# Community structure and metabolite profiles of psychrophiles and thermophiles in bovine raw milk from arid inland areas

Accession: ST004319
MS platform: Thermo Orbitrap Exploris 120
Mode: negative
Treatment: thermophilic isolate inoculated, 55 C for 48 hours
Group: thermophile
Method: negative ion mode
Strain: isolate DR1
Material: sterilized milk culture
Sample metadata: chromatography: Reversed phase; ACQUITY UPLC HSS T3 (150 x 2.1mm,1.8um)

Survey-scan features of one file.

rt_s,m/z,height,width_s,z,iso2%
426,740.986,1.8e5,5,-,-
426,795.598,1.7e5,18,-,-
426,902.526,1.7e5,19,-,-
426,576.187,1.5e5,7,-,-
426,439.360,1.5e5,8,-,-
426,730.973,1.3e5,4,-,-
427,727.496,1.9e5,1,-,-
427,733.363,1.7e5,4,-,-
427,789.173,1.5e5,6,-,-
427,482.334,1.2e5,3,-,-
427,695.501,2.5e5,5,-,-
427,710.470,1.4e5,2,-,-
427,662.279,9.9e4,3,-,-
427,640.204,2.2e5,33,-,-
427,803.563,1.9e5,1,-,-
427,771.394,1.9e5,28,-,-
427,767.429,1.9e5,4,-,-
427,822.372,1.4e5,11,-,-
427,701.615,1.4e5,2,-,-
427,100.926,1.1e5,2,-,-
427,509.172,2.1e5,16,-,-
427,137.892,2.1e5,15,-,-
427,284.269,1.3e5,3,-,-
427,689.515,1.2e5,2,-,-
428,125.929,1.6e5,7,-,-
428,563.225,1.3e5,2,-,-
428,287.045,2.5e5,27,-,-
428,687.466,1.9e5,10,-,-
428,649.494,1.8e5,2,-,-
428,161.914,1.6e5,5,-,-
428,409.406,1.1e5,3,-,-
428,819.545,1.8e5,2,-,-
428,130.088,1.6e5,11,-,-
428,903.592,1.6e5,4,-,-
428,653.071,9.5e4,1,-,-
429,685.479,1.6e5,3,-,-
429,603.432,1.5e5,2,-,-
429,884.610,1.3e5,2,-,-
429,295.265,2.1e5,5,-,-
429,668.458,1.9e5,2,-,-
429,356.188,2.1e5,3,-,-
429,897.564,1.8e5,6,-,-
429,615.451,1.6e5,1,-,-
429,817.574,1.5e5,2,-,-
429,624.261,1.5e5,3,-,-
429,620.279,1.5e5,3,-,-
429,923.598,1.4e5,2,-,-
429,614.396,1.1e5,1,-,-
430,397.370,1.4e5,5,-,-
430,943.571,1.4e5,2,-,-
430,800.548,1.2e5,2,-,-
430,187.098,1.2e5,2,-,-
430,983.542,1.2e5,3,-,-
430,116.072,1.2e5,3,-,-
430,903.529,1.1e5,2,-,-
430,977.741,1.1e5,2,-,-
430,467.449,1.6e5,4,-,-
430,622.194,1.1e5,3,-,-
431,256.237,1.1e5,3,-,-
431,561.422,2.3e5,3,-,-
431,801.564,1.9e5,7,-,-
431,633.351,1.9e5,3,-,-
431,700.417,1.6e5,6,-,-
431,656.460,1.6e5,2,-,-
431,873.641,1.5e5,3,-,-
431,956.537,1.3e5,3,-,-
431,555.338,1.3e5,2,-,-
431,327.292,1.6e5,6,-,-
431,628.425,1.3e5,3,-,-
431,464.128,1.2e5,7,-,-
431,698.632,1.1e5,2,-,-
432,614.395,1.3e5,3,-,-
432,742.622,1.0e5,2,-,-
432,813.340,1.9e5,13,-,-
432,463.311,1.9e5,2,-,-
432,101.934,1.6e5,3,-,-
432,493.071,1.5e5,1,-,-
432,710.471,1.4e5,5,-,-
432,966.218,1.3e5,3,-,-
432,563.223,1.1e5,4,-,-
433,679.489,2.5e5,3,-,-
433,644.460,1.9e5,3,-,-
433,740.484,1.8e5,7,-,-
433,788.552,1.6e5,5,-,-
433,931.615,1.4e5,7,-,-
433,508.352,1.3e5,11,-,-
433,994.649,1.2e5,3,-,-
433,405.090,1.1e5,1,-,-
433,615.513,2.0e5,24,-,-
433,877.715,1.6e5,9,-,-
433,853.475,1.5e5,5,-,-
433,730.541,1.5e5,7,-,-
433,160.936,1.4e5,6,-,-
433,770.526,1.9e5,26,-,-
433,959.744,1.8e5,16,-,-
433,773.100,1.8e5,9,-,-
433,629.387,1.5e5,6,-,-
433,425.198,1.4e5,8,-,-
433,854.595,1.3e5,1,-,-
433,770.579,1.2e5,3,-,-
433,902.526,1.9e5,5,-,-
433,132.868,1.8e5,8,-,-
433,763.581,1.4e5,3,-,-
433,745.642,1.4e5,2,-,-
433,735.519,1.3e5,2,-,-
434,438.329,1.8e5,3,-,-
434,585.300,1.7e5,7,-,-
434,865.592,1.6e5,11,-,-
434,793.285,1.4e5,3,-,-
434,447.084,1.3e5,5,-,-
434,653.072,1.3e5,2,-,-
434,227.202,1.7e5,3,-,-
434,519.069,1.7e5,10,-,-
434,437.365,1.6e5,2,-,-
434,917.371,1.5e5,1,-,-
434,833.521,1.4e5,2,-,-
434,620.279,1.3e5,2,-,-
434,125.929,1.2e5,2,-,-
434,315.076,2.4e5,5,-,-
434,399.277,2.2e5,2,-,-
434,817.572,1.9e5,4,-,-
434,467.448,1.6e5,3,-,-
434,985.647,1.6e5,3,-,-
434,213.964,1.4e5,3,-,-
435,856.527,1.9e5,2,-,-
435,388.308,1.9e5,2,-,-
435,474.377,1.8e5,4,-,-
435,744.512,1.7e5,8,-,-
435,846.110,1.4e5,4,-,-
435,884.736,1.2e5,4,-,-
435,297.048,2.4e5,6,-,-
435,545.426,1.8e5,1,-,-
435,812.342,1.7e5,5,-,-
435,683.509,1.1e5,4,-,-
435,822.543,2.1e5,2,-,-
435,823.543,1.9e5,3,-,-
435,884.609,1.8e5,5,-,-
435,733.364,1.6e5,5,-,-
435,662.145,1.6e5,3,-,-
435,782.098,1.5e5,4,-,-
435,632.173,1.4e5,2,-,-
435,593.876,1.3e5,3,-,-
435,873.462,1.3e5,1,-,-
435,745.394,1.1e5,5,-,-
435,213.150,1.9e5,2,-,-
435,769.577,1.8e5,5,-,-
435,396.394,1.5e5,10,-,-
435,742.622,1.5e5,2,-,-
436,902.207,1.5e5,2,-,-
436,649.317,2.2e5,32,-,-
436,670.511,2.1e5,4,-,-
436,646.476,2.0e5,5,-,-
436,510.122,1.9e5,2,-,-
436,673.348,1.5e5,2,-,-
436,944.571,1.1e5,3,-,-
436,449.332,1.0e5,2,-,-
436,686.429,1.6e5,5,-,-
436,591.468,1.6e5,4,-,-
436,735.518,1.4e5,3,-,-
436,547.443,1.3e5,3,-,-
436,862.554,1.0e5,3,-,-
437,355.172,2.5e5,2,-,-
437,171.103,2.5e5,3,-,-
437,897.566,1.6e5,2,-,-
437,482.335,1.5e5,8,-,-
437,625.472,1.2e5,3,-,-
437,474.376,1.9e5,4,-,-
437,873.641,1.3e5,7,-,-
437,580.868,1.3e5,3,-,-
437,401.235,2.3e5,2,-,-
437,943.570,1.4e5,10,-,-
437,675.361,1.3e5,1,-,-
437,718.405,1.1e5,2,-,-
437,604.481,1.7e5,3,-,-
437,434.290,1.7e5,3,-,-
438,218.859,1.1e5,1,-,-
438,750.523,2.5e5,2,-,-
438,621.274,1.8e5,15,-,-
438,902.525,1.5e5,8,-,-
438,994.648,1.4e5,3,-,-
438,658.475,1.9e5,4,-,-
438,511.098,1.7e5,14,-,-
438,693.126,1.4e5,2,-,-
439,877.715,1.5e5,2,-,-
439,597.495,2.1e5,1,-,-
439,535.279,2.1e5,3,-,-
439,744.510,1.9e5,2,-,-
439,447.085,1.2e5,4,-,-
439,912.772,9.7e4,2,-,-
439,715.131,1.3e5,5,-,-
439,549.358,1.0e5,2,-,-
439,673.564,2.2e5,2,-,-
440,915.604,1.8e5,6,-,-
440,100.961,1.5e5,6,-,-
440,763.580,1.3e5,4,-,-
440,780.216,1.3e5,2,-,-
440,611.163,1.2e5,4,-,-
440,409.226,2.5e5,4,-,-
440,752.545,1.8e5,2,-,-
440,781.446,1.3e5,3,-,-
440,897.565,1.2e5,3,-,-
440,611.438,1.8e5,2,-,-
440,653.071,1.4e5,4,-,-
441,620.278,1.3e5,4,-,-
441,588.330,1.2e5,3,-,-
441,605.446,1.1e5,2,-,-
441,377.242,2.2e5,2,-,-
441,817.325,1.5e5,4,-,-
441,696.472,1.4e5,3,-,-
441,717.529,1.4e5,4,-,-
441,674.516,1.4e5,6,-,-
441,399.276,1.3e5,2,-,-
441,615.487,1.2e5,3,-,-
441,784.542,1.1e5,2,-,-
441,777.365,1.1e5,3,-,-
441,624.469,2.2e5,2,-,-
441,625.472,2.1e5,4,-,-
441,744.394,2.1e5,32,1,-
441,689.522,1.7e5,2,-,-
441,686.623,1.6e5,7,-,-
441,616.465,1.5e5,2,-,-
441,397.370,1.4e5,5,-,-
441,940.798,1.0e5,4,-,-
441,451.312,9.5e4,5,-,-
442,115.921,1.7e5,5,-,-
442,161.914,1.7e5,7,-,-
442,517.127,1.6e5,11,-,-
442,716.161,1.3e5,4,-,-
442,751.508,1.3e5,3,-,-
442,793.286,1.2e5,3,-,-
442,758.358,1.1e5,3,-,-
442,817.571,1.5e5,6,-,-
442,873.463,1.5e5,7,-,-
442,719.356,1.3e5,6,-,-
442,632.173,1.3e5,4,-,-
442,687.464,1.0e5,2,-,-
442,718.085,9.6e4,3,-,-
442,225.062,1.4e5,2,-,-
442,763.403,1.8e5,25,-,-
442,770.526,1.7e5,5,-,-
442,710.470,1.4e5,3,-,-
442,406.308,1.4e5,4,-,-
442,865.592,1.4e5,7,-,-
442,464.128,1.2e5,4,-,-
443,448.139,1.7e5,9,-,-
443,771.394,1.7e5,10,-,-
443,744.512,1.2e5,3,-,-
443,877.715,1.7e5,4,-,-
443,985.647,1.4e5,7,-,-
443,515.219,1.4e5,2,-,-
443,207.052,1.3e5,2,-,-
443,803.563,9.5e4,2,-,-
443,779.388,1.6e5,5,-,-
443,888.692,1.4e5,3,-,-
443,702.412,1.3e5,3,-,-
443,256.237,1.2e5,4,-,-
443,698.632,1.1e5,4,-,-
444,698.388,1.5e5,4,-,-
444,672.581,1.4e5,3,-,-
444,218.859,1.3e5,2,-,-
444,750.541,1.1e5,2,-,-
444,521.203,1.7e5,1,-,-
444,790.626,1.6e5,3,-,-
444,777.364,1.4e5,2,-,-
444,769.578,1.1e5,2,-,-
444,754.373,1.1e5,3,-,-
444,405.090,1.1e5,2,-,-
444,603.163,2.3e5,2,1,-
444,995.651,1.6e5,2,-,-
444,397.203,1.5e5,8,-,-
444,117.933,1.4e5,2,-,-
444,838.195,1.3e5,4,-,-
444,599.376,1.3e5,5,-,-
444,834.657,1.3e5,2,-,-
444,686.428,1.1e5,3,-,-
444,885.605,1.0e5,3,-,-
444,104.528,9.8e4,5,-,-
444,901.738,1.9e5,10,-,-
444,397.370,1.7e5,4,-,-
444,700.610,1.3e5,6,-,-
444,470.215,1.1e5,4,-,-
445,327.292,2.2e5,3,-,-
445,822.372,1.5e5,8,-,-
445,786.559,1.5e5,6,-,-
445,753.229,1.5e5,2,-,-
445,954.750,1.3e5,2,-,-
445,716.161,1.2e5,3,-,-
445,557.427,1.2e5,2,-,-
446,586.471,1.2e5,2,-,-
446,597.135,1.1e5,2,-,-
446,639.523,1.4e5,2,-,-
446,207.052,1.2e5,2,-,-
446,544.282,1.1e5,3,-,-
447,657.498,1.6e5,3,-,-
447,837.333,1.5e5,2,-,-
447,780.215,1.2e5,4,-,-
447,779.501,1.2e5,5,-,-
447,714.539,2.3e5,2,-,-
447,403.360,1.4e5,5,-,-
447,802.563,1.2e5,2,-,-
447,644.423,1.3e5,1,-,-
447,705.509,1.1e5,2,-,-
448,236.818,1.5e5,3,-,-
448,694.124,1.1e5,1,-,-
448,463.293,1.1e5,1,-,-
